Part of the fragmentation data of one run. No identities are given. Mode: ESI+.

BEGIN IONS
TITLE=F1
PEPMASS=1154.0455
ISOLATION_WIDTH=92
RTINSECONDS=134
719.4290 67
735.6014 85
826.6215 96
835.5649 97
836.7913 73
848.7921 91
892.3954 100
894.5132 88
951.4842 90
970.5782 98
END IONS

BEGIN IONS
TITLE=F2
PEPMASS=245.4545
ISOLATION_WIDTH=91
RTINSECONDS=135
207.0297 35
208.1512 18
223.0614 100
249.0502 28
267.0595 88
281.0484 38
285.1272 96
285.6277 21
293.2409 36
406.1807 20
END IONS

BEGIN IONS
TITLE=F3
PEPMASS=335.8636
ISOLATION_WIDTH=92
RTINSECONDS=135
281.0486 100
282.0490 26
283.0471 16
293.1103 12
293.2420 17
297.0797 64
298.0780 18
299.0685 26
307.2188 10
315.2225 29
END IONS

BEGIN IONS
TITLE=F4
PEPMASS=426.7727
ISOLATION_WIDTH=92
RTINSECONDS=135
341.0124 62
371.7916 53
404.2066 96
406.1794 86
406.2111 65
419.1772 100
429.0849 53
441.8010 54
445.1161 60
580.2850 71
END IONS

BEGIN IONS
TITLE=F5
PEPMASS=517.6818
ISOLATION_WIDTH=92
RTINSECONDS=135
439.8027 15
441.7970 100
442.7954 42
443.8067 29
445.7928 33
446.7906 17
459.8068 30
460.8119 14
463.8028 17
559.8962 16
END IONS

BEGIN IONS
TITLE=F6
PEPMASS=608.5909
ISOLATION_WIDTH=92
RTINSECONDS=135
355.0677 33
454.8340 44
500.8475 72
501.8479 45
513.8891 27
559.8928 68
560.9006 34
569.2426 100
569.2720 35
570.2424 45
END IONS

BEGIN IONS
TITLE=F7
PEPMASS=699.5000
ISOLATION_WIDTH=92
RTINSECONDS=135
485.7390 74
505.7180 69
517.8037 63
536.8724 100
545.7419 68
557.7061 72
575.6774 94
589.5374 61
602.8555 72
613.7468 62
END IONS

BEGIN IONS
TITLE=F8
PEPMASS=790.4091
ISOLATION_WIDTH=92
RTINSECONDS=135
530.6946 63
579.6788 85
592.8292 82
597.7565 67
631.5915 100
638.5532 66
642.5818 70
684.8574 72
684.9713 80
780.3990 68
END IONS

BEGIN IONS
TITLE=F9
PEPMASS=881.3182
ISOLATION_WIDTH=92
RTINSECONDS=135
536.8276 100
605.6314 74
629.7902 79
644.7631 89
658.7936 68
674.5251 78
681.6188 69
693.6768 79
709.5738 71
754.5137 82
END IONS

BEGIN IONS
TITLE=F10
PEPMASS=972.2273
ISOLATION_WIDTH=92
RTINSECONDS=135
641.5854 54
720.6299 61
729.5982 69
738.4655 100
769.6577 55
780.5858 83
797.5964 72
797.6315 80
801.5331 64
815.5784 97
END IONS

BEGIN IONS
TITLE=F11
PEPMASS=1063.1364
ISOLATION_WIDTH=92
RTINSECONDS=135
688.6334 74
735.5812 77
753.6885 77
776.5820 70
786.6703 70
816.4864 90
817.4388 72
840.5399 100
859.5352 74
863.5181 83
END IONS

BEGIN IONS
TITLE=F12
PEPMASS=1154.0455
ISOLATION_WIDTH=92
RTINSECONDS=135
709.8001 91
766.9534 84
833.5330 77
843.3740 100
851.6572 100
875.4652 79
889.5623 79
909.3240 86
920.4385 92
949.4424 88
END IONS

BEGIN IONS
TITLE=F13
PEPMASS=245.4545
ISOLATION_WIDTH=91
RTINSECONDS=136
141.9549 20
207.0296 52
208.1512 42
223.0619 98
224.0597 22
249.0479 41
267.0612 100
281.0489 44
285.1295 50
293.2406 29
END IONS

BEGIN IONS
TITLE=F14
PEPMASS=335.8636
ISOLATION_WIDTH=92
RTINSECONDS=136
281.0484 100
282.0478 27
283.0480 15
293.1082 14
293.2393 15
297.0804 59
298.0784 14
299.0659 25
308.0870 12
315.2206 22
END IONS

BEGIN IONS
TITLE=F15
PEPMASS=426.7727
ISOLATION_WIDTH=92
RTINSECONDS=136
371.7907 28
404.2039 100
406.1881 25
406.2135 51
419.1798 36
429.0844 43
441.8038 31
445.1157 25
449.7810 37
580.2936 39
END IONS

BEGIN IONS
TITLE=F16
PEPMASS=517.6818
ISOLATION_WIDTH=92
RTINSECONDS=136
281.0476 18
371.7921 14
441.7962 100
442.7939 31
443.8015 30
445.7873 34
459.8074 14
460.8058 14
463.7993 16
500.8465 14
END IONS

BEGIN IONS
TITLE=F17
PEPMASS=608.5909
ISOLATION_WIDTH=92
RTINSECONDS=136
454.8396 34
455.8451 23
500.8410 100
501.8476 29
502.8467 16
513.8884 32
559.8956 73
560.8927 34
561.9003 18
569.2493 48
END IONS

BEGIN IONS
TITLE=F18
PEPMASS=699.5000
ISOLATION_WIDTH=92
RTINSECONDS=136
429.0805 99
566.5497 72
570.7745 84
570.8027 89
597.6844 71
597.7838 100
622.6051 67
633.6838 91
635.5438 62
661.8847 60
END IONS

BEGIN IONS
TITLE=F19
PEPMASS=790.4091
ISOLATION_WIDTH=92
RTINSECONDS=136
538.9244 53
548.5555 60
636.6824 58
638.7293 100
639.7122 58
660.7007 56
697.5178 61
710.5618 54
735.6461 69
782.3832 64
END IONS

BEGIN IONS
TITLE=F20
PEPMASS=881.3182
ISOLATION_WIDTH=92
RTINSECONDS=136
619.7691 59
633.6633 53
654.6064 54
654.6883 54
680.7346 49
702.6488 100
705.6550 50
712.5286 50
735.6689 58
739.4945 64
END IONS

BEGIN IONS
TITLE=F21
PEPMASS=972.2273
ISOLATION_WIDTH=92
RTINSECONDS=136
673.5438 85
689.8531 100
706.5115 87
713.5467 87
737.6502 79
740.5770 79
773.7299 91
787.6284 81
824.7175 78
854.5779 95
END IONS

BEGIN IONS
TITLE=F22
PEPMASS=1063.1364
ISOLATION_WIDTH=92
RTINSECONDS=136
679.5863 71
730.5109 66
749.6457 100
758.4383 84
762.7898 67
789.6949 60
837.5890 62
853.5498 53
891.5469 55
897.6565 68
END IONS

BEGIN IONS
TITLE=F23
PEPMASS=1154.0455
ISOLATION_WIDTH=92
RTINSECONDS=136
674.6127 83
774.7850 89
817.5924 98
830.6487 92
854.4979 100
862.4992 94
901.7641 90
909.5402 97
926.5351 91
980.5383 80
END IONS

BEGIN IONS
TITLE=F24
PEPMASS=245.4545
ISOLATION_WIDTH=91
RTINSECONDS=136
207.0288 34
208.1528 43
223.0620 100
224.0619 17
249.0486 21
267.0594 76
279.1553 17
281.0490 33
285.1288 20
293.2390 19
END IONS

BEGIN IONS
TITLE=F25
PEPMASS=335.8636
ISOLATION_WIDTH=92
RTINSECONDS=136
281.0487 100
282.0492 27
283.0471 18
293.1105 9
293.2406 14
297.0790 60
298.0799 16
299.0648 23
308.0860 10
315.2210 16
END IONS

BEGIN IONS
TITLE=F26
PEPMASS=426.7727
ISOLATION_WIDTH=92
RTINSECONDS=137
341.0139 15
386.1972 21
404.2028 100
406.2203 39
419.1762 15
441.7976 14
445.7946 15
449.7903 15
451.1980 17
580.2946 19
END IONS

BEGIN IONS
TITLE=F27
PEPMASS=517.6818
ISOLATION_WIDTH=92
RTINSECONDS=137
281.0504 15
371.7943 13
441.7968 100
442.8034 42
443.7947 29
445.7912 31
446.7921 14
459.8024 15
460.8052 15
463.8089 15
END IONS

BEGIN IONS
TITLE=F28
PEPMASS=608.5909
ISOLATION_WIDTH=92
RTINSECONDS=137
441.8025 21
454.8368 39
500.8434 100
501.8460 31
513.8990 22
559.8929 57
560.8958 22
561.8975 20
569.2419 29
625.2776 30
END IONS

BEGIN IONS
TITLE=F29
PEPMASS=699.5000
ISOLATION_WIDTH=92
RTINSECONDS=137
437.7381 95
503.7170 68
509.7919 93
517.8427 78
542.6939 77
558.8466 65
565.6081 65
580.6465 86
582.7651 66
586.7884 100
END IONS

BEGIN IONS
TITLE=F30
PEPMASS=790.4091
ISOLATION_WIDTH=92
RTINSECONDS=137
561.9101 75
609.7623 64
622.8162 100
661.6887 99
666.6197 74
682.7890 82
694.6155 60
721.5359 100
780.3983 72
803.4320 69
END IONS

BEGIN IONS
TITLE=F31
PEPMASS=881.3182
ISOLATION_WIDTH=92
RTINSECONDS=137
565.5682 100
646.7492 55
684.6579 57
690.6110 71
701.4792 86
706.6407 79
726.7397 58
750.6389 74
766.6732 60
870.4476 64
END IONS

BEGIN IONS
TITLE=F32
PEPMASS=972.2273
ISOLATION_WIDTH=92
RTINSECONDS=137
519.8148 36
709.5166 52
728.7470 100
737.8539 48
750.5754 43
752.7258 37
767.5845 43
800.4569 44
831.8117 51
884.4877 35
END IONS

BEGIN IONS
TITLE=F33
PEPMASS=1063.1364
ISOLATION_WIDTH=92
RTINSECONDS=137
677.5917 58
773.5328 98
784.5087 62
791.4866 84
804.6111 100
825.4089 64
847.5872 86
853.3538 87
853.4214 98
890.5462 66
END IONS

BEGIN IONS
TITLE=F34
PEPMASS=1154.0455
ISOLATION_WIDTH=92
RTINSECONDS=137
723.6990 66
759.6218 76
763.5820 67
798.6263 78
838.6038 71
839.5416 79
843.3893 71
884.6235 82
889.6454 100
992.5131 58
END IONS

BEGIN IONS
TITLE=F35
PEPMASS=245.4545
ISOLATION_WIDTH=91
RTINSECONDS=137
149.0206 19
207.0293 42
208.1524 48
223.0614 99
225.0531 21
249.0489 27
267.0600 100
268.4828 50
281.0475 41
293.2404 20
END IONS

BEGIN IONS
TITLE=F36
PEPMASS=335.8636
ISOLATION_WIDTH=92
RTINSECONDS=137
281.0487 100
282.0497 23
283.0464 17
293.2380 14
297.0798 75
298.0820 18
299.0667 27
307.2207 10
308.0855 12
315.2202 17
END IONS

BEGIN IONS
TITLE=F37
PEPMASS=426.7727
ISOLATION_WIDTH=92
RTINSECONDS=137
371.7915 12
386.1949 16
402.2227 29
402.7239 14
404.2029 100
405.2083 20
406.2231 27
429.0820 18
432.8826 15
445.1143 12
END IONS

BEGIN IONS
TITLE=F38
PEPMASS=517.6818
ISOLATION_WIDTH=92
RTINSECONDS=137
371.7898 17
439.7980 22
441.7998 100
442.7986 42
443.7950 23
445.7966 39
459.8108 33
460.8056 12
463.8019 14
477.8225 11
END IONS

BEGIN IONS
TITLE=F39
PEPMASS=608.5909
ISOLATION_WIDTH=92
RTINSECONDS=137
454.8396 51
500.8459 100
501.8421 34
502.8521 19
513.8863 25
559.8982 70
560.8889 27
625.2775 66
626.2760 19
637.2792 26
END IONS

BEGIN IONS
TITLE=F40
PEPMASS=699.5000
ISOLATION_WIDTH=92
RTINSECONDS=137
553.7114 74
564.6939 75
575.6932 75
580.7012 68
593.6599 100
595.6649 84
598.6644 100
611.6838 78
617.6202 70
624.8906 71
END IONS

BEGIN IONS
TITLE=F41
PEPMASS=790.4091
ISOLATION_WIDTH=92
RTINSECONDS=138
596.5599 44
604.5723 47
635.7396 52
672.6772 63
803.4294 100
803.4555 85
804.4314 59
825.3871 45
825.4283 57
826.4116 52
END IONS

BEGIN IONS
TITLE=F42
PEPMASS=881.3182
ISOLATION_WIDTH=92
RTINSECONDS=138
622.6832 100
625.7194 62
636.5348 56
653.7383 57
663.4766 78
691.5787 58
739.7421 90
772.0601 61
841.3911 64
922.0000 59
END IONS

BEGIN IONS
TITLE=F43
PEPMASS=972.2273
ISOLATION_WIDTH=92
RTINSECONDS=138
636.6357 51
691.6655 100
697.6619 83
710.7428 54
760.6379 49
778.6898 69
813.4147 48
827.5727 51
849.5738 52
855.5463 59
END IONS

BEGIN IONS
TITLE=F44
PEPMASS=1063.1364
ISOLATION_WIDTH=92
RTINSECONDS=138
826.6175 61
835.7111 61
837.4111 65
842.4628 65
854.5731 74
868.4161 87
881.4126 100
881.5585 58
905.4335 68
908.4597 59
END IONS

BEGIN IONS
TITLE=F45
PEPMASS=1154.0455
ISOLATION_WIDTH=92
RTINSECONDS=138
738.5413 69
763.6019 79
792.7795 89
848.4874 65
865.4623 93
873.6102 75
895.4891 66
896.5714 66
942.6533 58
998.4066 100
END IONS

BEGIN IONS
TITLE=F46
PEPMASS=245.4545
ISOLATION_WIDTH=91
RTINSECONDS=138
207.0315 27
208.1526 22
223.0619 66
224.0629 14
249.0501 21
262.4830 21
267.0602 65
268.4836 100
268.8192 43
281.0478 28
END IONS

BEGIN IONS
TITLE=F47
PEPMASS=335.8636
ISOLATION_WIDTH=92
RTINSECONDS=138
281.0490 100
282.0504 25
283.0466 15
297.0801 69
298.0794 19
299.0662 28
306.1695 12
308.0876 12
313.1440 35
315.2224 12
END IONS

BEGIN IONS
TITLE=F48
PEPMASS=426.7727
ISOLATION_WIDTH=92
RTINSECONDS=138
386.2008 20
393.2163 9
402.2214 63
402.7268 23
404.2075 100
405.2043 23
406.2243 25
441.7986 12
445.7921 8
449.7856 11
END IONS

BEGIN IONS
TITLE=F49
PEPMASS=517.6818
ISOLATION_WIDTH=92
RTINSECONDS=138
371.7907 18
439.8028 14
441.7982 100
442.7983 33
443.7953 33
445.7902 34
459.8098 41
463.8010 16
500.8469 18
554.2394 28
END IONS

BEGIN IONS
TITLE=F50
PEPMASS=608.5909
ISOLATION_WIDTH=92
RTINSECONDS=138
454.8397 12
500.8439 27
501.8372 12
559.8917 27
560.9021 15
561.8998 9
625.2811 100
626.2798 26
637.2856 27
647.2595 14
END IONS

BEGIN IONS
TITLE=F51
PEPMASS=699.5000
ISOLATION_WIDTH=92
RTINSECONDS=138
556.5646 66
564.5646 69
591.6044 86
628.7139 68
631.7008 63
653.1812 64
663.2483 67
679.1995 100
686.1835 71
707.1891 72
END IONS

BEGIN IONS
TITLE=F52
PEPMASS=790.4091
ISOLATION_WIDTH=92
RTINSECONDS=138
576.9112 27
598.6995 25
637.5158 15
702.5966 21
785.4154 16
803.4382 100
804.4410 47
825.3973 39
825.4338 25
826.4275 24
END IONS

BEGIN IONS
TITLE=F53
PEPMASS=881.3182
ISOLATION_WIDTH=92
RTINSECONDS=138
563.6940 45
610.7526 42
697.6333 39
739.5141 40
745.6257 41
754.4719 41
772.7073 41
779.6894 47
841.4077 74
869.3718 100
END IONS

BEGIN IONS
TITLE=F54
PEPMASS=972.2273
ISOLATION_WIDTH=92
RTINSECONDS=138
669.7451 75
670.7086 92
672.4701 100
685.4884 67
692.6827 76
758.6122 71
760.0795 80
813.6083 92
898.3262 72
937.3052 69
END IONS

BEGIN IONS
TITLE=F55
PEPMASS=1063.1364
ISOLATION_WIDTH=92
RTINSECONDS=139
702.6573 52
771.6107 54
788.5869 59
851.6087 61
855.9379 61
862.5121 82
894.5714 100
909.3438 50
990.4719 79
1020.1447 80
END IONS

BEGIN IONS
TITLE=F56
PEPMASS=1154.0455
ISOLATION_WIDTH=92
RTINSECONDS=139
761.6349 51
778.5271 78
790.5324 78
820.4626 71
864.3609 100
879.3367 55
922.3682 70
930.3934 57
938.3266 76
977.8122 48
END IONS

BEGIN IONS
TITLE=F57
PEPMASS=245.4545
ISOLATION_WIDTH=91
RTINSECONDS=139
207.0289 14
223.0609 37
249.0507 12
262.4780 20
262.8141 7
267.0607 37
268.4849 100
268.8180 36
269.1526 8
281.0480 16
END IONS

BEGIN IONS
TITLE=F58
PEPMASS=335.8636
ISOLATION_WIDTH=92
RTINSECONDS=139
281.0494 90
282.0492 26
297.0800 67
299.0662 25
306.1698 50
313.1429 100
313.6440 29
319.1420 23
439.2130 18
554.2441 22
END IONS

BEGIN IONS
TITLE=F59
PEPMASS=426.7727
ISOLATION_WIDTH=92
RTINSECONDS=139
386.1974 27
393.2183 18
402.2189 98
402.7184 38
404.2072 100
405.2116 32
406.2158 26
439.2099 13
441.7959 16
446.1197 12
END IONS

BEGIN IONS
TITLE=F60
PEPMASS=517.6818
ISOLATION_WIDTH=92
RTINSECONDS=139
371.7888 12
441.7964 83
442.8002 32
443.7950 23
445.7980 41
454.8401 13
459.8077 23
460.8234 13
554.2448 100
555.2507 25
END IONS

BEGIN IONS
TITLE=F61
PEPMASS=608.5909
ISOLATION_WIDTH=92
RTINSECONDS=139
439.2180 4
500.8463 5
559.8920 11
560.8883 4
625.2804 100
626.2776 26
627.2864 6
637.2839 25
638.2823 6
647.2601 9
END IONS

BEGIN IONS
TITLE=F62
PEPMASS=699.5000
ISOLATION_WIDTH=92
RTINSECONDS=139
554.6273 36
659.2629 55
663.2273 100
664.2251 39
669.2292 42
677.2032 34
679.2001 47
685.2039 56
691.2134 39
701.1830 80
END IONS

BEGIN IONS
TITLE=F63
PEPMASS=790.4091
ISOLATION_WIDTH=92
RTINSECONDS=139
622.3584 18
678.1832 23
701.1773 19
718.5676 18
723.1558 24
803.4230 100
803.4667 47
804.4405 53
825.4172 59
826.4139 26
END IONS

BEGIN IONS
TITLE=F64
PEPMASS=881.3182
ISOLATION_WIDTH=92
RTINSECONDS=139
723.1432 70
724.7730 53
739.1300 44
761.1165 45
807.0309 46
814.8214 65
847.3900 100
849.4100 74
856.3475 57
863.3646 67
END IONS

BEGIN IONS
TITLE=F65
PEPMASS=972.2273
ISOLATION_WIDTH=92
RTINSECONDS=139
672.7369 100
690.6319 45
708.1712 46
732.0689 46
750.1188 82
863.3906 44
880.3978 51
893.6567 51
895.3096 77
901.3170 45
END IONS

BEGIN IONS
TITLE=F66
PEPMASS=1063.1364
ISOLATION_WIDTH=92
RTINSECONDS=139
634.8282 69
682.7233 67
724.6029 92
793.0585 67
854.9304 100
872.3344 71
903.1152 82
911.0713 83
917.1240 93
925.9232 78
END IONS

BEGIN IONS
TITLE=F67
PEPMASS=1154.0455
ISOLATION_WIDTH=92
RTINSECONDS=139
675.7216 83
863.3516 83
895.8013 80
922.3434 86
962.9476 83
974.0290 78
978.6652 100
983.1185 89
1006.1964 79
1031.1400 86
END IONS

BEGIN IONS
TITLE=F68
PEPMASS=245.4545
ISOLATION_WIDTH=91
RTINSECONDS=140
207.0301 18
223.0615 44
224.0606 9
249.0514 15
262.4794 25
262.8155 10
267.0600 40
268.4826 100
268.8171 39
281.0471 15
END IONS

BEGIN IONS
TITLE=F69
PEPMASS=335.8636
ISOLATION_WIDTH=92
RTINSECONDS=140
281.0486 39
297.0812 30
299.0685 12
306.1712 68
307.1733 12
313.1436 100
313.6447 27
319.1453 18
439.2151 16
554.2418 21
END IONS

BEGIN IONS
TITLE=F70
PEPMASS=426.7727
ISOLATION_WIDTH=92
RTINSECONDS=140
393.2225 26
402.2175 85
402.2363 59
402.7189 67
403.2247 16
404.2075 100
405.2073 19
406.2185 20
429.0858 14
439.2143 46
END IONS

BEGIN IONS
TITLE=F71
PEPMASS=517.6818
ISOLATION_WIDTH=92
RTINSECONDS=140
371.7928 7
439.7993 11
441.7977 53
442.7994 14
443.7996 12
445.7894 26
446.7978 7
459.8068 12
554.2450 100
555.2409 36
END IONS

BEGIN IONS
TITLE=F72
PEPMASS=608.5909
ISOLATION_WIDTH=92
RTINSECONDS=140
625.2825 100
626.2841 29
627.2833 5
637.2814 13
647.2612 13
END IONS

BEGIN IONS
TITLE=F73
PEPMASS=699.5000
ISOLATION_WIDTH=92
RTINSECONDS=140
663.2263 100
664.2308 52
669.2422 55
675.2319 20
679.1992 54
680.1991 19
685.2079 64
686.2097 28
691.2197 34
701.1761 59
END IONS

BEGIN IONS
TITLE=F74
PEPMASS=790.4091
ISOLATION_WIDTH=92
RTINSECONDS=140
678.1953 47
679.1824 38
716.1238 31
717.1401 39
723.1564 47
803.4349 100
803.4669 46
804.4492 63
805.4356 27
825.4184 78
END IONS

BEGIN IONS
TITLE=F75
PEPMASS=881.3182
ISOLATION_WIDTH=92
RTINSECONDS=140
723.1530 52
730.1593 53
739.1199 57
760.1071 83
828.0461 52
841.3914 100
842.3796 67
843.3831 52
857.3658 57
863.3768 88
END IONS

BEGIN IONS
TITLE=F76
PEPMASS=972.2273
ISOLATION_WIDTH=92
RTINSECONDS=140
702.1597 88
723.1581 79
768.6520 61
772.5369 89
779.1105 62
791.5864 62
844.0328 100
869.3676 65
873.0438 91
899.1570 96
END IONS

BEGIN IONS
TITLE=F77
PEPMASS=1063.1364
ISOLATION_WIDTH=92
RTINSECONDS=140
713.2031 79
778.5696 82
812.6586 93
823.6531 85
828.5938 85
837.5234 85
871.6714 87
894.9891 78
919.9417 79
932.9733 100
END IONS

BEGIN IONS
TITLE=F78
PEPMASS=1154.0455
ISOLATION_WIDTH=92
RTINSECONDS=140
740.4991 66
771.6549 74
826.4607 63
851.4844 75
858.6018 64
878.9771 83
911.5721 81
915.6341 99
927.0462 100
1082.8265 72
END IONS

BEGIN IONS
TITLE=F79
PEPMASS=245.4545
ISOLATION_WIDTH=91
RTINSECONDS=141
207.0308 31
223.0620 69
249.0495 20
262.4785 17
267.0598 70
268.4858 100
268.8207 34
268.8344 22
279.1547 13
281.0485 29
END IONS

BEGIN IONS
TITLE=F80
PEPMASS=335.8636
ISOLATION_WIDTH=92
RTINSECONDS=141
187.0687 6
281.0479 23
297.0801 14
306.1719 100
307.1727 18
313.1449 96
313.6465 26
319.1445 9
439.2155 17
554.2421 22
END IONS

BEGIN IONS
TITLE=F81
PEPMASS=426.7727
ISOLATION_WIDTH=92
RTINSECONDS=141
386.1899 15
393.2172 13
402.2214 100
402.7222 31
403.2253 26
404.2066 73
405.2065 12
406.2217 22
439.2179 60
440.2138 13
END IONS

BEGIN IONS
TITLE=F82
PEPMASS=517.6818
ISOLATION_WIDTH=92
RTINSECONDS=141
441.7976 20
442.7958 7
443.8029 10
445.7942 12
459.8113 8
516.3087 7
554.2395 100
555.2425 23
END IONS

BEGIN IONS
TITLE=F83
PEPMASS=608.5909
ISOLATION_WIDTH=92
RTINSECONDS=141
625.2805 100
626.2823 33
627.2816 6
637.2795 11
647.2651 11
END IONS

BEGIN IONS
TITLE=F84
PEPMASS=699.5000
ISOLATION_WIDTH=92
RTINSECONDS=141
659.2647 22
663.2256 100
669.2417 31
670.2412 22
679.1987 35
685.2064 43
686.2105 19
691.2175 28
701.1775 38
707.1852 21
END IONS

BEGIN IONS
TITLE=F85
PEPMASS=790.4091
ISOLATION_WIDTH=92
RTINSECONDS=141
663.2308 40
678.2017 59
693.2034 43
707.1931 41
717.1422 57
723.1570 73
739.1319 51
803.4327 100
804.4370 41
825.4257 88
END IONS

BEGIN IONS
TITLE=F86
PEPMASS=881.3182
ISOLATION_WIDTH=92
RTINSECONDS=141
701.1714 92
723.1562 100
739.1160 73
757.1586 77
767.1297 84
777.0832 65
826.0604 80
839.0625 94
841.3917 74
858.3541 71
END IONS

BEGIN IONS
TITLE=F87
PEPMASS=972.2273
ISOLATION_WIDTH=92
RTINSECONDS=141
722.0932 84
723.1641 100
745.1440 89
761.0946 74
766.0844 90
769.9958 77
774.0938 74
791.0886 78
861.0644 82
989.2075 88
END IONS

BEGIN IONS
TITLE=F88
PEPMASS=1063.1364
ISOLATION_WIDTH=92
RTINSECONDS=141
723.1524 64
772.9741 86
779.4672 100
780.1043 70
814.0730 61
828.0663 76
838.0692 76
848.0118 94
852.0425 63
1021.1130 69
END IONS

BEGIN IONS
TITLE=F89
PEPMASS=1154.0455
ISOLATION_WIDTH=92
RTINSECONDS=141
812.0582 64
818.5745 65
873.0508 100
876.0013 67
885.4873 67
916.9672 68
917.7455 68
946.6052 69
947.9113 77
972.9188 70
END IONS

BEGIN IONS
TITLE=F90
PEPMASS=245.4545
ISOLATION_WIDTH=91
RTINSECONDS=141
207.0305 38
223.0611 100
249.0490 31
258.6599 38
262.4793 22
267.0600 88
268.4834 93
268.8181 32
279.1572 19
281.0492 42
END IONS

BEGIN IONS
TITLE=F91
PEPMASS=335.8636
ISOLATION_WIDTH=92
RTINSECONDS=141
281.0483 12
297.0796 8
306.1709 100
307.1725 19
308.1717 5
313.1442 67
313.6457 17
319.1425 5
439.2146 12
554.2415 14
END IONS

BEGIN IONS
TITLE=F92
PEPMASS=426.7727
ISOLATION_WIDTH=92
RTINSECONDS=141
386.2013 27
402.2226 59
402.7251 21
403.2241 47
404.2072 78
405.2071 18
406.2156 18
439.2135 100
440.2154 20
445.1175 15
END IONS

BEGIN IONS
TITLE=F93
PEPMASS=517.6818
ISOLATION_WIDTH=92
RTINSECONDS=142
441.7974 23
442.7976 10
445.7861 12
459.8136 6
516.3101 13
554.2425 100
555.2486 26
END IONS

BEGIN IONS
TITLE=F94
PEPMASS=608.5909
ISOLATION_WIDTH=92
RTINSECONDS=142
625.2787 100
626.2822 31
627.2856 5
637.2783 6
647.2587 10
END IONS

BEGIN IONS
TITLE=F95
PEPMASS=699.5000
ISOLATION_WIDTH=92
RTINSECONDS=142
663.2241 100
664.2355 35
669.2308 59
678.1912 26
679.1959 49
685.2075 62
686.2042 19
691.2225 26
701.1766 63
702.1760 24
END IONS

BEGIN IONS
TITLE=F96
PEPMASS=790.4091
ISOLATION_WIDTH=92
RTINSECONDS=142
634.2001 59
678.1874 85
679.2021 57
687.1960 58
701.1733 100
717.1446 69
723.1612 64
739.1379 57
803.4346 77
804.4434 68
END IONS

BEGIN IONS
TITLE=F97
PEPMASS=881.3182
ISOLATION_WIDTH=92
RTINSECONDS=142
672.6974 55
701.1854 100
707.1694 52
716.1527 68
723.1494 60
739.1248 83
743.1024 54
754.0948 77
761.1075 77
821.0618 61
END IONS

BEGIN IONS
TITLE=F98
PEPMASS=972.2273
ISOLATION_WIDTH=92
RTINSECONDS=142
739.1249 72
757.1163 66
761.1017 100
765.1350 67
823.0256 83
848.0381 77
864.9882 64
866.0408 92
876.9982 100
890.9915 86
END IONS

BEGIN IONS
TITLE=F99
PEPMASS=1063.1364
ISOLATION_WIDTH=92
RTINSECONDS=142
707.1756 99
767.1199 99
773.0823 90
817.1409 93
841.0620 99
854.9979 95
926.9628 99
927.0047 94
953.9485 100
979.5933 91
END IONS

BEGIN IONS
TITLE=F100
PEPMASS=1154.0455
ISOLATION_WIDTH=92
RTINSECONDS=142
765.1053 75
846.0355 87
855.0170 83
863.9883 79
891.0069 85
906.4511 81
910.9661 73
913.9548 82
914.9212 100
922.3443 73
END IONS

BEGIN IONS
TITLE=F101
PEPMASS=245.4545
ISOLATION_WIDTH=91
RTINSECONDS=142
205.0123 22
207.0300 32
223.0622 84
249.0490 32
258.6592 100
259.1603 22
267.0606 100
268.4838 42
281.0475 33
286.1427 34
END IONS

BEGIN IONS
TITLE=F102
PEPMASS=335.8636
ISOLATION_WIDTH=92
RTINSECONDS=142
281.0492 10
297.0803 7
306.1718 100
307.1733 18
308.1709 4
313.1449 42
313.6460 12
439.2158 8
554.2433 10
END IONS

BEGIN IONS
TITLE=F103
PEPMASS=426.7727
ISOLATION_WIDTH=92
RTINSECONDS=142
341.0166 13
386.1976 30
402.2193 22
403.2236 96
404.2128 88
406.2136 12
430.8813 13
439.2110 100
440.2233 27
445.1121 16
END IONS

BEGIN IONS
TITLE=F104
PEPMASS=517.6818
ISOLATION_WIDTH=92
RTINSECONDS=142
441.7970 28
442.7956 9
443.7980 6
445.7942 16
459.8031 10
516.3089 54
517.3099 13
538.2943 6
554.2444 100
555.2483 30
END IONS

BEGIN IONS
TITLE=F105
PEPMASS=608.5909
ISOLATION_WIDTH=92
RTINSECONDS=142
625.2785 100
626.2785 33
627.2847 7
647.2580 13
END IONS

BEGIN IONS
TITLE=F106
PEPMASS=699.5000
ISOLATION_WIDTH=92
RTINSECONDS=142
663.2219 100
664.2366 59
669.2371 59
671.2300 29
679.2012 65
685.2106 61
691.2229 28
700.1826 32
701.1735 50
707.1923 33
END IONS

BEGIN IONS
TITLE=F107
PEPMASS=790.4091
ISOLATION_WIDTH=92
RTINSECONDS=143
678.1829 100
678.2073 82
701.1631 63
707.1682 78
716.1392 66
717.1458 77
723.1506 82
738.1593 88
767.1436 68
803.4313 79
END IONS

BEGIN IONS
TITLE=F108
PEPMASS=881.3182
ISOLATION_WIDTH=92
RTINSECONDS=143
701.1763 76
707.1724 96
717.1351 91
723.1499 60
723.2308 74
747.1042 64
765.1334 100
781.1512 77
797.1051 84
800.1191 81
END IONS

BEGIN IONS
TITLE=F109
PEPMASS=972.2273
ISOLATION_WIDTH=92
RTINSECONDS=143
694.7730 78
707.1881 79
740.1333 81
769.6306 82
791.0629 100
821.0657 76
822.0548 85
827.0494 94
828.0129 85
967.2277 88
END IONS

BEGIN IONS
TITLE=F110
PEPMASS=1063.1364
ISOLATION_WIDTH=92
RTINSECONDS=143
753.4235 82
763.9878 60
781.5281 80
783.1307 67
852.6307 73
870.0231 64
889.7185 100
925.0115 84
956.8992 96
989.9819 68
END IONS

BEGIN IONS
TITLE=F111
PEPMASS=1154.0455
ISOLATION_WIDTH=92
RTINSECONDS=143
760.5447 60
844.6196 59
854.9804 68
862.5604 51
863.0097 51
867.0206 52
870.0003 52
920.3417 53
923.9645 67
968.9838 100
END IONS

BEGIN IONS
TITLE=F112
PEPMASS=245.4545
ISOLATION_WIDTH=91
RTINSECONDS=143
205.0149 17
207.0306 26
223.0606 53
249.0502 20
258.6596 100
259.1593 26
267.0605 61
281.0460 23
286.1430 29
403.2259 28
END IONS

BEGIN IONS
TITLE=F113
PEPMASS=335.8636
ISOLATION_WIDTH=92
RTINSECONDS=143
281.0484 10
297.0797 8
306.1712 100
307.1725 18
308.1700 5
313.1427 27
313.6451 8
439.2137 5
554.2399 5
END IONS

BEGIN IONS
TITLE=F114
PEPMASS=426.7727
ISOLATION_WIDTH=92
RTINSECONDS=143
386.1981 22
402.2221 10
403.2257 100
404.2200 49
405.2092 14
429.0816 12
432.8788 10
439.2152 26
445.1155 10
445.2503 13
END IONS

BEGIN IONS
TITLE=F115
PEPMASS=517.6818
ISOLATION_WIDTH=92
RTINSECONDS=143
371.7896 6
441.8008 32
442.7915 9
443.8043 12
445.7951 14
516.3090 100
517.3130 24
548.2872 8
554.2392 62
555.2470 14
END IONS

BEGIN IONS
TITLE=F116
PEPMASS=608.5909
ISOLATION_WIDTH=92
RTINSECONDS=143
625.2788 100
626.2805 29
627.2849 4
647.2543 9
END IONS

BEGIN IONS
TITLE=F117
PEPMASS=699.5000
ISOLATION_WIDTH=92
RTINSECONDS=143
576.7067 27
647.2709 34
663.2275 100
664.2122 27
669.2344 53
678.1890 29
679.2087 25
680.1981 33
685.2036 73
701.1703 40
END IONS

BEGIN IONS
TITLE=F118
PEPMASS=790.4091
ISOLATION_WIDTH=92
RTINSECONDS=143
555.7364 65
642.8403 53
673.1110 59
678.1931 57
694.7153 68
701.1710 71
707.1810 77
716.1415 61
723.1445 100
774.0984 72
END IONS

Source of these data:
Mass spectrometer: TripleTOF 6600
